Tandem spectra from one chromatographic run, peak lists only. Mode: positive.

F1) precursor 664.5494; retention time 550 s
115.111	236,
117.091	238,
159.136	109,
173.151	318,
174.156	79,
175.133	189,
231.196	224,
233.173	155,
269.716	97,
272.200	127,
298.740	171,
347.281	75,
369.259	89,
387.262	77,
405.316	71,
627.983	73,
656.001	999,
656.498	459,
657.001	292,
657.504	83,
658.471	163,
658.976	163

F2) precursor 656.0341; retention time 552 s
115.111	269,
116.115	253,
117.090	449,
173.153	993,
174.157	224,
175.135	331,
231.192	780,
233.175	561,
243.177	224,
269.722	387,
270.225	269,
298.741	999,
299.244	370,
299.734	224,
327.751	230,
328.263	365,
330.236	281,
347.276	376,
357.283	348,
405.319	224,
652.487	258,
652.982	275

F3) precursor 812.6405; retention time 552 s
115.074	28,
115.110	158,
116.115	49,
117.090	88,
159.136	29,
173.152	275,
175.132	58,
231.198	106,
233.173	94,
269.717	50,
284.816	33,
289.240	40,
347.272	35,
385.800	37,
801.155	30,
802.102	38,
804.087	36,
809.617	769,
810.116	999,
810.272	31,
810.619	501,
811.118	253

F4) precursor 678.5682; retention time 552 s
115.113	196,
131.108	127,
173.152	175,
292.218	127,
309.210	143,
337.105	579,
365.134	999,
366.141	202,
435.838	138,
451.664	143,
472.973	127,
661.997	138,
666.968	143,
670.459	133,
670.512	127,
674.982	340,
675.478	659,
675.806	133,
675.980	542,
676.472	218,
676.648	181,
676.961	159

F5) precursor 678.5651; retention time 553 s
115.110	102,
173.155	173,
174.151	102,
184.888	134,
252.185	94,
272.206	94,
337.104	374,
337.146	106,
338.108	130,
365.137	999,
366.136	303,
436.308	114,
607.397	106,
640.441	102,
666.958	130,
670.011	244,
674.975	712,
675.477	562,
675.977	582,
676.475	197,
676.655	153,
676.992	106

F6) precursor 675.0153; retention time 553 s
115.110	726,
173.152	504,
175.132	213,
231.198	265,
241.216	205,
251.166	333,
283.258	290,
337.104	290,
338.103	265,
365.136	999,
505.167	213,
656.500	213,
667.488	282,
670.517	444,
670.973	777,
671.021	299,
671.466	666,
671.969	435,
672.486	350,
672.527	239,
672.602	239,
673.485	222

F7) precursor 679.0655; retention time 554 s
115.112	292,
117.091	302,
173.154	230,
231.197	169,
233.171	97,
280.181	143,
289.230	126,
337.106	396,
338.105	146,
365.137	519,
366.136	178,
656.010	143,
666.963	165,
670.018	224,
670.516	139,
674.975	289,
675.479	671,
675.975	743,
676.481	412,
676.661	162,
676.984	357,
677.454	999

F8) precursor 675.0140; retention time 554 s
101.095	237,
107.968	179,
115.111	277,
173.152	577,
175.129	173,
231.196	289,
337.104	185,
365.136	416,
463.282	162,
655.998	208,
656.496	179,
666.456	329,
666.972	196,
667.465	196,
670.004	289,
670.516	456,
670.970	381,
671.471	999,
671.977	497,
672.484	162,
672.604	162

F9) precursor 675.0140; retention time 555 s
115.112	259,
117.091	293,
173.154	624,
231.195	164,
232.198	136,
233.177	201,
247.053	126,
271.127	116,
281.244	109,
337.102	133,
338.220	208,
365.139	269,
577.360	109,
656.002	116,
656.511	136,
666.458	348,
667.469	194,
670.514	130,
670.972	647,
671.473	999,
671.978	211,
672.487	205

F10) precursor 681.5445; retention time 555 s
115.112	22,
117.091	41,
173.154	70,
231.193	66,
289.242	36,
337.104	54,
365.135	90,
655.994	22,
656.498	23,
656.998	20,
670.008	34,
670.513	43,
677.457	40,
677.951	166,
678.388	23,
678.453	104,
678.527	999,
678.968	39,
679.028	877,
679.467	23,
679.529	454,
680.032	100

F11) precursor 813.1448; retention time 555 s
115.113	98,
117.091	73,
173.154	253,
174.162	64,
175.134	44,
176.137	41,
185.134	50,
214.155	66,
231.194	85,
233.176	70,
269.725	63,
291.215	41,
369.264	38,
485.346	42,
669.465	68,
670.468	49,
801.598	58,
809.614	684,
810.115	999,
810.617	815,
811.120	272,
811.617	129

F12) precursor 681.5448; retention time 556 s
115.112	50,
117.091	22,
173.154	42,
233.177	29,
347.280	18,
365.136	45,
655.996	26,
656.500	19,
658.469	15,
670.011	36,
670.513	20,
671.020	22,
677.451	37,
677.957	92,
678.458	76,
678.526	999,
678.956	49,
679.027	719,
679.463	17,
679.529	349,
679.969	18,
680.029	131

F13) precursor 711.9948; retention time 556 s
109.103	107,
115.113	79,
117.090	75,
134.098	86,
203.138	79,
227.197	86,
365.134	122,
366.139	172,
590.274	86,
652.943	82,
656.497	82,
658.477	90,
668.947	79,
669.363	93,
669.465	970,
669.556	90,
669.967	999,
670.470	354,
670.977	97,
677.452	100,
685.544	82,
709.527	129

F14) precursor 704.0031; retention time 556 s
107.966	75,
173.153	133,
231.197	78,
284.813	72,
309.271	104,
365.137	306,
425.364	78,
571.277	72,
668.453	72,
669.466	999,
669.971	963,
670.473	293,
670.965	133,
685.966	81,
692.511	94,
699.930	88,
700.460	72,
700.542	140,
700.634	75,
700.850	72,
701.022	205,
701.526	189

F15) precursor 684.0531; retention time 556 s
115.114	20,
137.107	19,
173.152	31,
175.134	29,
269.735	27,
298.753	32,
347.286	19,
417.799	19,
445.319	23,
472.869	20,
655.998	44,
656.498	40,
656.975	20,
658.474	23,
658.981	37,
680.031	77,
680.530	64,
681.005	999,
681.417	21,
681.506	803,
682.006	371,
682.508	107

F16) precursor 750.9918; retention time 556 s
116.113	38,
118.097	36,
173.156	53,
356.220	36,
666.982	91,
667.483	73,
667.991	60,
668.498	36,
669.245	40,
669.466	999,
669.969	726,
670.210	36,
670.468	445,
670.732	42,
670.973	131,
671.479	54,
677.451	109,
687.425	36,
748.520	42,
748.909	64,
749.009	73,
749.429	42

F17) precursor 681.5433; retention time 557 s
115.112	38,
117.091	22,
173.154	52,
175.132	17,
231.196	32,
233.178	24,
234.180	13,
337.107	15,
365.135	31,
655.992	26,
670.015	41,
670.516	28,
677.462	29,
677.956	114,
678.456	87,
678.527	997,
678.961	46,
679.028	999,
679.460	22,
679.531	360,
679.969	17,
680.029	173

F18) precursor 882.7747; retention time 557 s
145.121	999,
146.124	153,
217.182	425,
289.237	491,
361.300	260,
362.295	120,
433.355	268,
434.357	120,
505.407	314,
506.413	145,
509.802	99,
577.466	107,
669.465	371,
669.962	305,
670.970	120,
671.469	169,
711.955	132,
712.445	107,
746.976	107,
816.086	95,
865.697	165,
866.699	107

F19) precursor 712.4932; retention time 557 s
117.094	53,
142.994	75,
155.180	56,
201.024	61,
206.107	56,
231.194	56,
319.215	56,
365.152	59,
369.388	56,
504.371	56,
526.852	59,
629.890	59,
655.990	56,
669.465	999,
669.967	533,
670.467	445,
671.484	75,
677.452	104,
685.936	64,
686.426	93,
710.849	67,
710.928	59

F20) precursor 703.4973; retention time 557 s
177.160	70,
184.888	62,
231.194	62,
365.139	292,
557.439	62,
655.996	104,
658.986	81,
661.859	67,
669.464	999,
669.747	62,
669.967	789,
670.468	317,
670.542	62,
670.975	191,
671.467	154,
683.951	118,
690.812	70,
698.005	62,
700.455	79,
700.519	191,
701.012	98,
701.516	199

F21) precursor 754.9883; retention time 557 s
203.163	47,
402.276	41,
589.500	33,
604.023	33,
660.468	43,
669.466	999,
669.966	546,
670.164	46,
670.471	534,
670.578	35,
670.968	125,
671.231	43,
671.352	41,
671.470	65,
677.461	35,
677.958	36,
680.043	35,
711.935	35,
712.453	70,
712.981	35,
729.920	41,
751.899	59

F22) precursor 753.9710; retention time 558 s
620.443	26,
647.969	30,
668.972	49,
669.466	999,
669.558	45,
669.968	957,
670.469	355,
670.969	115,
671.472	53,
671.533	29,
671.984	28,
676.025	31,
704.439	28,
705.933	28,
711.946	33,
723.429	30,
731.440	28,
748.025	28,
750.935	58,
751.449	43,
751.590	39,
751.911	44

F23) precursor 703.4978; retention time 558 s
192.162	50,
365.134	151,
366.142	76,
561.869	54,
655.992	89,
667.810	50,
668.350	52,
669.466	999,
669.964	772,
670.471	336,
670.680	52,
670.963	132,
671.480	87,
680.963	47,
683.949	70,
684.998	52,
693.013	52,
699.429	47,
700.528	56,
701.023	66,
701.213	60,
701.528	68

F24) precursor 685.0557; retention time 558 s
117.094	40,
214.147	42,
243.174	44,
269.721	56,
270.202	45,
345.244	40,
464.091	42,
655.994	105,
656.433	45,
656.502	181,
656.997	65,
658.470	58,
658.964	72,
673.840	42,
681.007	261,
681.506	867,
681.594	58,
682.007	999,
682.506	297,
683.006	92,
683.172	42,
683.539	69

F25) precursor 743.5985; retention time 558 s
175.136	166,
300.294	150,
664.509	195,
665.019	142,
666.983	146,
669.463	629,
669.967	999,
670.462	276,
670.977	219,
671.466	130,
677.432	142,
677.958	122,
712.474	126,
736.067	195,
739.920	138,
740.426	231,
740.932	142,
741.046	142,
741.432	207,
741.531	296,
741.933	223,
742.030	264

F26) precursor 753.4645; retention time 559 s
175.144	29,
319.226	25,
640.742	25,
641.729	31,
667.505	29,
668.434	26,
668.477	39,
669.464	999,
669.595	35,
669.968	773,
670.338	29,
670.468	354,
670.969	180,
671.472	83,
699.966	30,
711.942	41,
749.421	39,
749.918	27,
750.889	27,
751.033	27,
751.423	37,
751.911	30

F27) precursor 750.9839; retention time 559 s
243.183	56,
330.737	52,
379.287	43,
666.983	60,
667.066	81,
667.483	96,
667.989	81,
668.448	60,
669.373	43,
669.466	999,
669.715	45,
669.967	739,
670.471	264,
670.974	92,
671.471	45,
677.449	84,
677.950	52,
711.954	60,
747.546	71,
747.600	54,
748.509	52,
748.585	69

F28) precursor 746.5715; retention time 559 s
115.113	111,
117.093	91,
173.150	124,
201.111	81,
215.166	77,
216.168	81,
265.186	84,
270.224	81,
666.985	289,
667.488	357,
667.997	104,
669.468	999,
669.967	599,
670.470	323,
671.464	114,
677.444	111,
735.057	84,
738.231	91,
743.556	538,
744.059	454,
744.180	81,
744.562	229

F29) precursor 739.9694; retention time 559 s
98.067	68,
137.103	77,
157.126	90,
231.206	77,
264.173	74,
360.284	68,
497.314	68,
554.378	71,
569.928	74,
656.489	71,
665.011	103,
666.986	116,
668.329	68,
669.461	999,
669.966	535,
670.224	81,
670.413	87,
670.472	409,
670.971	126,
702.450	81,
710.758	81,
725.570	74

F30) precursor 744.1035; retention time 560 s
173.154	128,
233.169	146,
661.981	146,
664.508	316,
665.006	180,
666.991	284,
667.492	472,
668.000	135,
669.464	999,
669.964	527,
670.467	368,
670.975	177,
677.442	191,
677.944	125,
686.940	111,
740.940	173,
741.014	118,
741.220	135,
741.512	135,
741.581	142,
741.928	166,
742.304	114

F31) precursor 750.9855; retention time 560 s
216.920	33,
281.244	73,
307.262	35,
308.263	39,
392.972	33,
430.278	36,
602.416	35,
666.996	120,
667.488	74,
667.987	133,
668.514	36,
669.280	36,
669.466	999,
669.968	559,
670.043	52,
670.469	306,
670.572	38,
670.969	73,
748.510	67,
748.907	59,
749.009	79,
749.428	45

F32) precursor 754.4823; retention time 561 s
117.090	57,
129.094	122,
309.273	57,
327.991	59,
337.102	57,
365.144	68,
366.132	62,
584.568	68,
668.473	59,
669.466	954,
669.964	999,
670.238	62,
670.470	685,
670.891	59,
670.968	235,
671.473	93,
686.439	62,
706.439	59,
711.959	65,
751.230	59,
751.916	74,
752.561	68

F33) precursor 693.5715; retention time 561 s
97.005	203,
115.111	999,
141.092	203,
173.155	840,
175.133	460,
231.195	309,
283.271	274,
284.816	283,
291.218	239,
357.294	256,
394.826	239,
454.423	398,
475.328	221,
614.465	239,
655.996	203,
656.495	221,
676.664	256,
677.668	265,
685.020	398,
685.511	636,
685.570	221,
691.779	221

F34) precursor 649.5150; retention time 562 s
115.112	571,
117.091	526,
118.098	196,
173.153	999,
174.158	357,
175.133	308,
231.196	807,
233.175	580,
241.197	134,
270.215	134,
289.235	196,
291.216	415,
337.103	433,
349.258	263,
367.260	138,
407.293	187,
465.337	366,
523.380	183,
581.431	156,
640.459	169,
647.470	174,
647.484	174

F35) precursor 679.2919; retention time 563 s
115.112	222,
159.137	170,
173.152	884,
175.135	222,
214.156	163,
231.196	321,
243.177	174,
251.188	135,
278.234	135,
298.737	147,
337.104	190,
338.101	143,
347.278	238,
365.133	781,
366.145	214,
663.456	206,
670.019	218,
670.505	163,
676.483	206,
676.936	159,
677.450	999,
677.665	178

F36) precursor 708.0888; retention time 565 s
111.117	82,
141.112	119,
173.155	142,
227.199	300,
283.265	359,
285.279	102,
365.136	999,
366.138	270,
495.266	79,
573.280	92,
607.393	86,
665.685	79,
669.454	86,
669.956	89,
699.042	119,
703.992	188,
704.496	343,
704.606	129,
704.999	251,
705.495	234,
705.609	195,
706.476	310

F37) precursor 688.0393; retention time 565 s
115.111	339,
117.090	241,
159.137	88,
173.153	733,
175.133	125,
231.196	313,
233.173	223,
269.718	169,
272.198	206,
289.235	127,
298.740	183,
299.243	160,
327.759	176,
328.263	104,
330.246	148,
356.788	153,
415.326	100,
429.277	90,
685.018	999,
685.519	890,
686.021	431,
686.527	165

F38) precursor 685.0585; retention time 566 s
115.075	87,
115.111	381,
117.091	174,
173.153	999,
175.131	177,
214.156	113,
231.196	515,
232.196	113,
233.174	353,
251.188	87,
269.719	210,
270.220	164,
272.197	133,
289.238	145,
298.739	373,
299.239	147,
301.215	90,
327.759	277,
328.261	102,
356.782	149,
386.303	93,
405.321	106

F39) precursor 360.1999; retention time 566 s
105.032	338,
163.075	999,
164.077	203,
192.943	54,
327.275	59

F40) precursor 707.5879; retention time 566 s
115.112	229,
117.091	183,
173.151	283,
227.200	204,
231.195	129,
255.230	166,
283.264	395,
298.725	112,
325.268	129,
365.136	999,
366.135	370,
405.316	121,
607.391	104,
669.453	154,
699.034	146,
703.996	745,
704.496	986,
704.995	537,
705.500	429,
705.598	129,
705.751	104,
705.993	221

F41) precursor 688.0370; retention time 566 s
115.112	316,
117.091	156,
173.153	648,
174.158	127,
175.133	106,
231.195	352,
233.174	180,
243.177	101,
269.719	261,
272.194	163,
289.237	109,
291.216	119,
298.741	178,
299.240	111,
327.761	115,
330.238	85,
347.278	86,
356.784	114,
685.017	999,
685.519	891,
686.021	335,
686.518	228

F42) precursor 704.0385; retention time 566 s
115.110	222,
117.090	226,
163.082	132,
173.154	368,
233.172	212,
283.261	240,
309.282	174,
310.281	132,
365.136	999,
366.142	330,
425.289	141,
695.487	179,
699.031	264,
699.530	170,
699.987	801,
700.493	613,
700.989	207,
701.033	250,
701.393	146,
701.494	226,
701.538	137

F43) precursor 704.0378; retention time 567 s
115.111	525,
117.092	175,
173.153	613,
175.133	143,
233.177	247,
281.240	187,
283.267	279,
284.266	123,
337.109	155,
365.134	605,
677.447	135,
685.520	135,
696.992	115,
697.503	147,
699.041	199,
699.486	183,
699.990	999,
700.492	661,
700.994	251,
702.051	119

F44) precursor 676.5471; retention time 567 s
115.113	262,
117.090	282,
159.143	137,
173.153	999,
175.131	222,
231.194	778,
233.176	443,
234.179	141,
261.208	234,
262.249	165,
280.259	153,
291.213	391,
337.105	370,
338.108	141,
347.283	193,
349.258	137,
365.138	846,
366.142	210,
407.296	141,
589.478	169,
673.976	270,
674.974	218

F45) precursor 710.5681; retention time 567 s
115.110	31,
117.090	43,
159.136	23,
173.153	36,
231.195	27,
232.205	18,
298.738	21,
365.137	80,
366.134	40,
685.021	25,
699.041	30,
699.537	25,
706.086	30,
706.471	52,
706.973	107,
707.189	26,
707.474	103,
707.548	999,
707.976	68,
708.048	853,
708.551	415,
709.052	167

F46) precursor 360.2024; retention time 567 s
105.033	173,
107.967	128,
163.075	999,
164.080	101,
208.915	54,
358.253	63

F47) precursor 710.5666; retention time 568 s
115.113	45,
117.092	48,
118.094	21,
173.153	77,
231.194	21,
232.199	19,
365.136	35,
366.137	44,
685.020	19,
685.516	21,
699.037	34,
699.533	37,
706.478	53,
706.909	21,
706.977	160,
707.479	94,
707.547	999,
707.974	123,
708.051	805,
708.483	43,
708.553	408,
709.053	135

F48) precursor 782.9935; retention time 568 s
123.943	42,
267.161	44,
365.140	42,
385.777	44,
549.437	42,
640.436	46,
698.037	48,
698.311	46,
698.488	849,
698.711	51,
698.929	49,
698.989	999,
699.493	396,
699.992	247,
700.487	76,
703.991	44,
705.000	67,
709.988	61,
715.484	51,
748.950	46,
762.115	51,
779.549	46

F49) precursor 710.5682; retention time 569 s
115.111	44,
117.090	57,
173.154	95,
175.132	17,
231.194	37,
365.135	47,
366.142	23,
685.020	40,
685.527	17,
687.494	20,
699.033	27,
699.528	29,
706.478	65,
706.977	152,
707.480	133,
707.549	999,
707.976	79,
708.049	966,
708.483	34,
708.551	415,
708.981	18,
709.052	142

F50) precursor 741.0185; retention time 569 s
179.081	76,
227.200	66,
233.175	66,
280.261	66,
498.668	76,
523.258	73,
677.282	86,
692.532	69,
697.008	96,
698.487	999,
698.904	129,
698.990	810,
699.494	490,
699.992	132,
706.488	73,
707.434	69,
707.471	99,
715.436	73,
733.543	69,
737.653	73,
738.041	139,
738.993	73

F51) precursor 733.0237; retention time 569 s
115.113	54,
157.101	54,
175.134	64,
222.184	59,
310.270	54,
398.986	59,
648.121	59,
657.274	56,
698.485	999,
698.989	711,
699.492	235,
700.000	115,
700.997	76,
706.461	56,
713.491	83,
713.968	56,
729.527	59,
730.050	139,
730.389	56,
730.554	100,
730.903	100,
731.237	81

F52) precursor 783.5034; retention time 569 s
226.900	42,
293.079	37,
348.213	35,
365.096	47,
589.487	35,
615.488	42,
698.383	37,
698.487	999,
698.581	38,
698.988	724,
699.223	50,
699.492	547,
699.703	42,
699.989	187,
700.496	77,
700.979	40,
704.507	35,
706.470	62,
706.987	40,
707.466	35,
776.119	37,
781.619	44

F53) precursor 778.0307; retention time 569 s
177.129	43,
231.194	51,
269.251	41,
295.196	41,
309.273	91,
693.546	97,
694.042	89,
694.528	54,
696.009	371,
696.515	323,
697.018	176,
697.128	41,
698.385	45,
698.488	999,
698.988	560,
699.490	239,
699.829	43,
699.991	77,
774.646	46,
775.051	79,
775.560	81,
776.067	73

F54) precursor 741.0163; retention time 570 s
99.082	83,
115.117	63,
117.094	63,
173.111	63,
231.203	69,
248.809	63,
685.024	72,
698.488	720,
698.872	66,
698.989	999,
699.489	327,
699.676	66,
699.990	198,
700.818	72,
706.474	175,
706.992	89,
707.474	92,
715.456	98,
716.974	66,
738.010	69,
738.539	100,
739.052	100

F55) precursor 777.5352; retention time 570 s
173.158	54,
281.243	42,
368.958	31,
563.371	37,
690.713	43,
693.534	32,
694.029	96,
694.531	35,
696.014	236,
696.514	212,
697.010	64,
697.518	37,
698.486	999,
698.988	771,
699.484	169,
699.992	112,
740.972	50,
774.085	32,
775.052	61,
775.458	31,
775.556	50,
777.543	41

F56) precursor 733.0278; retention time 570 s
277.231	73,
283.271	62,
295.271	73,
298.735	62,
337.100	98,
424.458	62,
589.472	76,
685.520	62,
698.373	62,
698.486	999,
698.798	67,
698.904	67,
698.991	752,
699.487	438,
699.990	370,
700.491	129,
713.767	70,
721.062	65,
730.032	67,
730.062	126,
730.530	115,
730.909	73

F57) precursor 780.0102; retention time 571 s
371.237	26,
688.394	27,
694.033	36,
695.045	34,
696.009	167,
696.513	103,
697.014	116,
698.031	26,
698.488	999,
698.833	26,
698.988	840,
699.486	293,
699.996	133,
700.498	35,
700.965	36,
702.977	34,
776.655	28,
777.430	54,
777.527	70,
777.935	31,
778.031	52,
778.421	33

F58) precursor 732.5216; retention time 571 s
224.838	35,
233.178	43,
297.280	37,
310.288	54,
444.992	38,
463.354	37,
562.048	37,
691.470	38,
697.600	40,
698.488	655,
698.988	999,
699.495	262,
699.998	130,
700.495	64,
712.972	50,
728.969	37,
729.460	62,
729.547	42,
730.031	38,
730.070	37,
730.547	64,
730.923	45

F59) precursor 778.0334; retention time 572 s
115.110	52,
173.153	49,
231.199	50,
685.018	49,
693.529	53,
694.035	74,
694.529	39,
696.007	245,
696.508	195,
697.016	78,
697.505	38,
698.006	36,
698.488	999,
698.988	740,
699.488	185,
699.996	120,
741.473	50,
774.996	52,
775.053	106,
775.556	206,
776.058	47,
776.426	45

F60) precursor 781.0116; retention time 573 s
115.113	31,
117.092	43,
173.155	36,
365.140	37,
615.502	27,
696.009	126,
696.506	144,
697.016	57,
697.509	55,
698.408	29,
698.487	999,
698.988	845,
699.397	27,
699.491	302,
699.995	88,
700.484	74,
777.450	29,
777.653	37,
778.038	33,
778.422	62,
778.930	29,
779.051	36

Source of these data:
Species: Homo sapiens
Instrument: maXis
This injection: material: skin swab
Data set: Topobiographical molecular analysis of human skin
